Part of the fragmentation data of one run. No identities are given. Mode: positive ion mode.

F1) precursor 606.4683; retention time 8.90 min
606.4677 <999>
600.9365 <45>
600.4301 <60>
598.9540 <65>
598.4540 <179>
597.9528 <259>
365.1371 <42>
298.7400 <42>
269.7182 <88>
231.1949 <35>
214.1468 <37>
173.1534 <135>
117.0897 <68>
115.1103 <60>

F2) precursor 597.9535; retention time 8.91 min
597.9547 <718>
595.4741 <223>
347.2791 <211>
317.1699 <999>
298.7348 <246>
295.1889 <420>
269.7197 <243>
261.1476 <211>
239.1637 <194>
232.1980 <148>
231.1952 <159>
173.1523 <263>
137.0932 <255>
115.1107 <159>

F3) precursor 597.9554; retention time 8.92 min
597.9534 <911>
409.3430 <253>
327.7605 <239>
317.1711 <999>
295.1879 <305>
289.2368 <220>
261.1449 <253>
239.1614 <415>
233.1702 <305>
231.1929 <283>
175.1330 <268>
173.1526 <757>
145.0980 <206>
115.1120 <353>

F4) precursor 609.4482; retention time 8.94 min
609.4471 <971>
607.4671 <392>
606.9689 <692>
606.4662 <999>
600.9290 <82>
600.4301 <134>
599.4557 <65>
598.9592 <90>
598.4554 <247>
597.9538 <228>
269.7163 <55>
231.1976 <128>
173.1520 <233>
115.1108 <118>

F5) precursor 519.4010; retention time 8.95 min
519.3980 <263>
517.3849 <999>
477.3072 <117>
383.2561 <51>
261.1418 <52>
235.1326 <43>
234.1164 <86>
233.1138 <336>
225.0634 <39>
217.1203 <39>
193.1238 <43>
177.0918 <104>
164.0727 <37>
98.9819 <40>

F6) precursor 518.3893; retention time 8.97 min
518.3902 <999>
515.3643 <119>
478.3146 <147>
477.3044 <338>
377.1925 <233>
321.2840 <109>
307.1457 <105>
261.1378 <124>
233.1129 <804>
177.0918 <262>
177.0503 <109>
142.1075 <109>
109.0645 <109>
105.0332 <105>

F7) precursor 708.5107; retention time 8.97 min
708.5114 <297>
706.5732 <66>
705.4895 <71>
664.4576 <227>
663.4481 <239>
496.2675 <98>
495.2674 <180>
440.2043 <81>
439.2086 <178>
383.1439 <103>
366.1357 <334>
365.1339 <999>
327.0759 <109>
115.1112 <71>

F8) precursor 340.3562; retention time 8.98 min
340.3568 <999>
338.1068 <208>
278.8499 <33>
239.1064 <44>
212.1977 <40>
198.1795 <38>
177.0953 <37>
163.0747 <243>
155.1072 <40>
143.1236 <40>
136.1281 <44>
111.1150 <40>
105.0695 <32>
105.0314 <129>

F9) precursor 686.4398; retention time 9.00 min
686.4367 <999>
684.5347 <141>
683.5569 <137>
666.4566 <220>
665.4519 <175>
543.3694 <125>
511.3703 <125>
329.0814 <121>
328.1227 <103>
321.2426 <152>
317.1774 <118>
298.7403 <99>
233.0822 <114>
157.1233 <99>

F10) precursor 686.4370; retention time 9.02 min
686.4399 <999>
684.4592 <123>
683.5109 <207>
683.4977 <155>
682.5693 <111>
665.4502 <211>
597.4572 <107>
441.2049 <131>
423.3770 <135>
384.1406 <111>
365.1347 <115>
271.1090 <107>
229.1952 <107>
213.1022 <107>

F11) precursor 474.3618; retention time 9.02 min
474.3626 <999>
455.3313 <288>
405.2307 <195>
333.1478 <186>
227.2040 <186>
193.1156 <186>
191.1131 <195>
190.0939 <203>
175.0129 <618>
174.9639 <195>
170.1222 <178>
169.1150 <195>
137.1273 <178>
125.1324 <178>

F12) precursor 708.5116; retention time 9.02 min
708.5139 <388>
705.4952 <107>
664.4482 <268>
663.4561 <456>
495.2643 <169>
440.2058 <128>
439.2021 <271>
383.1384 <244>
367.1425 <70>
366.1415 <314>
365.1349 <999>
363.2573 <74>
327.0763 <130>
251.1644 <70>

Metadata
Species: Homo sapiens
Acquired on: maXis
Material: skin swab
Data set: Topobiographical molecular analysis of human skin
